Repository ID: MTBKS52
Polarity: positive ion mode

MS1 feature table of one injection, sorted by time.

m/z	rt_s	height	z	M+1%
497.339	709	3.9e1	-	-
111.522	709	3.4e1	-	-
507.273	710	7.0e1	-	-
520.328	711	2.3e1	-	-
139.991	711	3.9e1	-	-
128.955	711	2.7e1	-	-
529.255	711	1.8e1	-	-
113.964	712	4.4e1	-	-
113.013	712	1.8e1	-	-
261.219	713	2.7e1	-	-
111.518	713	2.5e1	-	-
128.952	713	2.2e1	-	-
253.049	713	2.2e1	-	-
165.989	713	1.5e1	-	-
100.012	713	1.5e1	-	-
471.239	714	5.4e1	-	-
130.966	714	2.1e1	-	-
533.379	715	1.6e1	-	-
471.249	716	5.2e1	-	-
184.982	716	3.5e1	-	-
511.384	716	2.1e1	-	-
507.267	717	6.3e1	-	-
529.235	717	1.7e1	-	-
145.954	717	1.5e1	-	-
184.990	718	2.9e1	-	-
467.357	718	2.7e1	-	-
253.049	718	1.8e1	-	-
468.378	718	6.4e1	-	-
433.231	718	5.4e1	-	-
528.408	719	6.7e1	-	-
130.008	719	1.4e1	-	-
111.520	719	3.5e1	-	-
572.433	719	3.2e1	-	-
277.218	719	1.6e1	-	-
454.368	720	5.6e1	-	-
115.966	720	3.1e1	-	-
469.385	720	1.8e1	-	-
247.230	720	1.3e1	-	-
423.327	721	5.5e1	-	-
446.312	721	2.1e1	-	-
366.325	722	6.0e1	-	-
498.398	722	4.1e1	-	-
110.018	722	3.5e1	-	-
402.291	722	3.1e1	-	-
485.387	723	3.6e1	-	-
186.954	723	2.4e1	-	-
358.270	723	2.3e1	-	-
158.001	723	1.8e1	-	-
327.253	723	1.3e1	-	-
349.298	723	3.2e1	-	-
101.074	723	1.4e1	-	-
436.279	724	3.1e1	-	-
425.370	724	2.3e1	-	-
529.404	724	1.7e1	-	-
139.989	725	5.1e1	-	-
381.331	725	3.3e1	-	-
485.381	725	2.8e1	-	-
371.276	725	2.7e1	-	-
415.303	725	4.4e1	-	-
468.385	726	5.5e1	-	-
511.387	726	2.1e1	-	-
313.244	726	5.7e1	-	-
291.250	726	4.5e1	-	-
367.323	726	2.3e1	-	-
459.323	726	2.2e1	-	-
336.298	727	6.8e1	-	-
438.371	727	2.7e1	-	-
397.334	727	2.4e1	-	-
598.285	727	2.3e1	-	-
441.358	727	2.9e1	-	-
140.995	727	2.9e1	-	-
130.968	727	1.8e1	-	-
402.284	728	3.2e1	-	-
241.885	728	1.8e1	-	-
296.139	728	1.6e1	-	-
597.298	728	4.2e1	-	-
371.284	728	3.2e1	-	-
297.139	729	1.8e1	-	-
145.953	729	1.5e1	-	-
394.349	730	4.6e1	-	-
459.327	730	2.1e1	-	-
241.889	730	1.6e1	-	-
113.964	730	3.4e1	-	-
182.966	730	2.3e1	-	-
277.182	731	6.0e1	-	-
112.516	731	2.6e1	-	-
113.015	731	2.5e1	-	-
296.144	731	1.3e1	-	-
596.264	731	1.2e1	-	-
518.325	732	2.2e1	-	-
143.962	733	2.8e1	-	-
371.276	733	3.7e1	-	-
524.349	733	3.5e1	-	-
165.987	734	1.4e1	-	-
349.286	734	2.8e1	-	-
472.357	734	1.3e1	-	-
184.987	735	3.4e1	-	-
297.146	735	2.0e1	-	-
113.013	735	1.6e1	-	-
598.284	736	2.2e1	-	-
140.992	737	2.3e1	-	-
349.294	737	3.0e1	-	-
158.963	738	5.3e1	-	-
424.349	738	1.4e1	-	-
327.244	739	1.6e1	-	-
158.000	740	2.0e1	-	-
113.965	740	3.7e1	-	-
100.508	741	5.1e1	-	-
143.958	741	2.4e1	-	-
113.017	741	1.9e1	-	-
335.262	741	6.5e1	-	-
241.890	741	1.6e1	-	-
415.214	742	1.7e1	-	-
184.989	742	4.0e1	-	-
433.235	742	2.7e1	-	-
137.967	743	1.4e1	-	-
115.966	745	3.3e1	-	-
113.014	745	2.4e1	-	-
101.075	745	1.3e1	-	-
380.332	745	1.3e1	-	-
112.518	746	2.9e1	-	-
184.983	746	3.4e1	-	-
141.959	747	3.5e1	-	-
335.260	748	4.9e1	-	-
158.002	748	1.5e1	-	-
337.271	748	1.5e1	-	-
101.069	749	1.8e1	-	-
355.291	749	2.4e1	-	-
539.337	749	2.0e1	-	-
223.989	749	1.9e1	-	-
130.007	749	1.6e1	-	-
355.283	750	1.9e1	-	-
289.640	750	1.4e1	-	-
139.989	751	5.4e1	-	-
556.446	751	2.0e1	-	-
101.072	751	1.3e1	-	-
143.963	752	3.9e1	-	-
539.317	752	1.4e1	-	-
512.405	754	3.7e1	-	-
243.886	754	1.7e1	-	-
468.388	755	3.4e1	-	-
545.379	755	1.9e1	-	-
154.987	755	1.5e1	-	-
512.416	756	3.9e1	-	-
518.365	756	1.6e1	-	-
100.010	758	1.4e1	-	-
100.507	759	4.2e1	-	-
473.341	759	3.8e1	-	-
128.951	759	2.0e1	-	-
130.967	759	1.3e1	-	-
468.386	760	3.4e1	-	-
241.888	760	1.9e1	-	-
117.965	760	1.5e1	-	-
110.018	761	3.3e1	-	-
149.023	761	2.9e1	-	-
243.886	762	2.1e1	-	-
158.960	763	3.5e1	-	-
113.965	763	3.1e1	-	-
112.516	763	2.7e1	-	-
111.520	763	4.4e1	-	-
184.987	764	4.3e1	-	-
517.369	765	1.7e1	-	-
588.358	766	2.7e1	-	-
335.258	766	3.5e1	-	-
473.341	766	3.0e1	-	-
546.318	766	2.3e1	-	-
113.016	766	1.9e1	-	-
622.357	767	1.8e1	-	-
113.962	768	3.4e1	-	-
158.002	768	1.5e1	-	-
429.314	768	5.4e1	1	30
100.011	769	1.6e1	-	-
451.352	769	1.5e1	-	-
145.961	769	1.4e1	-	-
452.381	769	2.0e1	-	-
489.251	770	2.8e1	-	-
565.198	770	2.7e1	-	-
158.004	771	1.6e1	-	-
182.966	771	2.9e1	-	-
438.381	771	1.6e1	-	-
408.367	772	3.2e1	-	-
335.264	773	3.6e1	-	-
145.953	773	1.6e1	-	-
142.988	773	1.4e1	-	-
451.361	773	1.3e1	-	-
128.950	773	1.7e1	-	-
563.197	774	2.3e1	-	-
468.385	774	2.0e1	-	-
394.349	775	2.7e1	-	-
363.311	775	3.1e1	-	-
489.262	776	3.2e1	-	-
140.994	776	2.7e1	-	-
113.016	776	2.5e1	-	-
112.517	776	3.0e1	-	-
473.155	777	1.8e1	-	-
112.520	777	2.2e1	-	-
338.279	778	6.7e1	-	-
491.272	778	4.8e1	-	-
243.884	778	2.2e1	-	-
385.291	778	3.3e1	-	-
165.986	778	1.9e1	-	-
497.307	778	1.5e1	-	-
897.505	779	3.3e1	-	-
271.188	779	2.1e1	-	-
812.463	779	2.8e1	-	-
335.259	780	6.2e1	-	-
546.312	780	4.5e1	-	-
271.085	780	4.2e1	-	-
693.448	780	6.1e1	-	-
466.718	780	3.5e1	-	-
503.286	780	1.4e1	-	-
464.722	781	2.4e1	-	-
531.257	781	2.1e1	-	-
158.963	781	3.2e1	-	-
812.440	781	2.0e1	-	-
394.349	782	1.4e1	-	-
565.181	782	1.4e1	-	-
115.965	783	3.5e1	-	-
408.362	783	2.5e1	-	-
975.441	783	2.4e1	-	-
651.402	783	1.6e1	-	-
273.084	783	1.6e1	-	-
588.360	784	3.8e1	-	-
927.431	784	3.3e1	-	-
918.558	784	1.9e1	-	-
911.453	784	1.8e1	-	-
595.295	784	6.2e1	-	-
713.476	784	3.6e1	-	-
904.557	784	1.7e1	-	-
678.467	784	1.5e1	-	-
1031.359	784	1.4e1	-	-
464.713	785	3.0e1	-	-
855.514	785	3.0e1	-	-
900.469	785	2.4e1	-	-
742.487	785	1.5e1	-	-
464.217	785	6.4e1	-	-
926.422	785	4.5e1	-	-
1029.350	785	1.9e1	-	-
903.977	785	1.8e1	-	-
661.343	785	1.4e1	-	-
271.192	786	4.5e1	-	-
596.300	786	2.4e1	-	-
829.431	786	2.1e1	-	-
911.468	786	1.7e1	-	-
649.389	786	1.7e1	-	-
271.086	786	4.9e1	-	-
927.415	786	4.3e1	-	-
929.435	786	3.3e1	1	45
931.414	786	1.7e1	-	-
184.988	787	4.7e1	-	-
165.987	787	2.1e1	-	-
366.372	787	1.9e1	-	-
353.271	787	5.6e1	1	25
145.958	787	1.4e1	-	-
113.966	788	2.5e1	-	-
570.469	788	1.6e1	-	-
110.018	789	2.5e1	-	-
353.267	789	5.1e1	-	-
464.719	789	1.6e1	-	-
101.070	789	1.6e1	-	-
408.363	790	1.5e1	-	-
457.218	791	2.0e1	-	-
468.383	791	1.4e1	-	-
927.446	791	1.7e1	-	-
464.217	792	2.1e1	-	-
182.966	793	3.1e1	-	-
491.175	793	3.1e1	-	-
145.955	793	1.9e1	-	-
429.313	793	1.6e1	-	-
435.252	793	4.6e1	1	34
570.451	793	1.6e1	-	-
284.906	793	1.4e1	-	-
491.167	794	3.8e1	-	-
117.960	794	1.6e1	-	-
143.961	796	4.9e1	-	-
457.233	796	2.7e1	-	-
140.997	797	3.3e1	-	-
100.011	797	1.5e1	-	-
263.238	798	3.0e1	-	-
493.168	798	2.5e1	-	-
139.988	798	7.1e1	-	-
366.365	799	2.5e1	-	-
154.973	799	2.2e1	-	-
145.959	799	1.8e1	-	-
245.878	799	1.6e1	-	-
111.520	800	4.7e1	-	-
141.989	800	2.4e1	-	-
158.962	800	2.7e1	-	-
223.987	800	2.3e1	-	-
113.966	800	2.2e1	-	-
241.884	801	2.2e1	-	-
313.909	801	1.3e1	-	-
113.016	801	3.0e1	-	-
261.220	801	2.1e1	-	-
418.243	801	1.7e1	-	-
243.883	802	2.4e1	-	-
487.348	802	2.0e1	-	-
491.268	803	4.9e1	-	-
510.294	803	1.3e1	-	-
457.225	804	2.2e1	-	-
125.970	804	1.5e1	-	-
457.219	805	1.3e1	-	-
101.073	806	2.0e1	-	-
917.507	806	3.3e1	-	-
335.262	806	2.4e1	-	-
467.260	807	2.6e1	-	-
336.324	807	4.8e1	-	-
313.265	807	3.5e1	-	-
158.964	807	1.8e1	-	-
514.303	808	1.8e1	-	-
154.981	808	1.5e1	-	-
509.293	808	4.5e1	-	-
987.532	808	2.9e1	-	-
511.733	808	2.0e1	-	-
290.611	809	6.2e1	2	34
1023.448	809	2.3e1	-	-
537.187	809	5.4e1	-	-
967.522	809	2.5e1	-	-
140.999	809	2.3e1	-	-
145.956	809	1.9e1	-	-
139.990	810	5.5e1	-	-
291.109	810	1.9e1	-	-
543.183	810	1.8e1	-	-
1021.451	810	4.8e1	-	-
143.960	810	4.1e1	-	-
443.336	810	2.2e1	-	-
580.209	810	2.1e1	-	-
158.003	810	1.6e1	-	-
115.967	811	2.6e1	-	-
539.679	811	2.0e1	-	-
245.876	811	1.5e1	-	-
336.330	812	5.1e1	-	-
270.593	812	3.0e1	-	-
531.265	812	2.3e1	-	-
511.720	812	2.6e1	-	-
300.977	812	2.4e1	-	-
540.194	813	5.6e1	-	-
182.967	813	2.8e1	-	-
542.177	813	2.3e1	-	-
948.525	813	1.4e1	-	-
473.267	813	5.6e1	-	-
537.187	813	5.6e1	-	-
616.421	813	1.6e1	-	-
271.094	814	5.3e1	-	-
536.189	814	3.9e1	-	-
112.517	814	3.2e1	-	-
991.551	814	3.1e1	1	48
947.504	814	2.6e1	-	-
507.258	814	1.8e1	-	-
1023.457	814	3.4e1	-	-
685.111	814	2.2e1	-	-
988.511	814	1.9e1	-	-
117.962	814	1.3e1	-	-
1503.702	815	1.3e1	-	-
1021.439	815	5.5e1	-	-
529.387	815	4.4e1	-	-
528.329	815	2.6e1	-	-
1019.440	815	2.5e1	-	-
291.114	815	1.6e1	-	-
894.500	815	1.4e1	-	-
473.263	816	6.4e1	-	-
506.255	816	5.6e1	-	-
633.413	816	2.3e1	-	-
115.963	816	2.2e1	-	-
474.276	816	1.9e1	-	-
712.194	816	1.3e1	-	-
1020.461	816	1.3e1	-	-
511.226	816	5.6e1	-	-
521.218	816	2.8e1	-	-
100.013	816	1.9e1	-	-
304.970	817	4.5e1	-	-
165.983	817	1.5e1	-	-
290.611	817	6.4e1	-	-
184.987	817	6.0e1	-	-
967.527	817	3.6e1	-	-
1023.467	817	2.6e1	-	-
449.261	817	2.3e1	-	-
539.682	817	1.9e1	-	-
673.422	817	1.3e1	-	-
290.607	818	6.9e1	-	-
1021.461	818	4.9e1	-	-
711.197	818	4.3e1	-	-
578.186	818	4.2e1	-	-
291.607	818	3.4e1	-	-
512.231	818	2.7e1	-	-
538.185	818	2.3e1	-	-
917.510	818	2.9e1	1	52
182.960	818	2.5e1	-	-
511.726	818	2.4e1	-	-
223.991	818	2.3e1	-	-
512.721	818	1.7e1	-	-
271.591	818	1.4e1	-	-
435.238	818	1.3e1	-	-
709.199	818	1.3e1	-	-
186.979	819	2.8e1	-	-
300.980	819	2.7e1	-	-
101.069	819	2.3e1	-	-
781.319	819	1.4e1	-	-
966.536	819	6.5e1	-	-
112.518	819	3.1e1	-	-
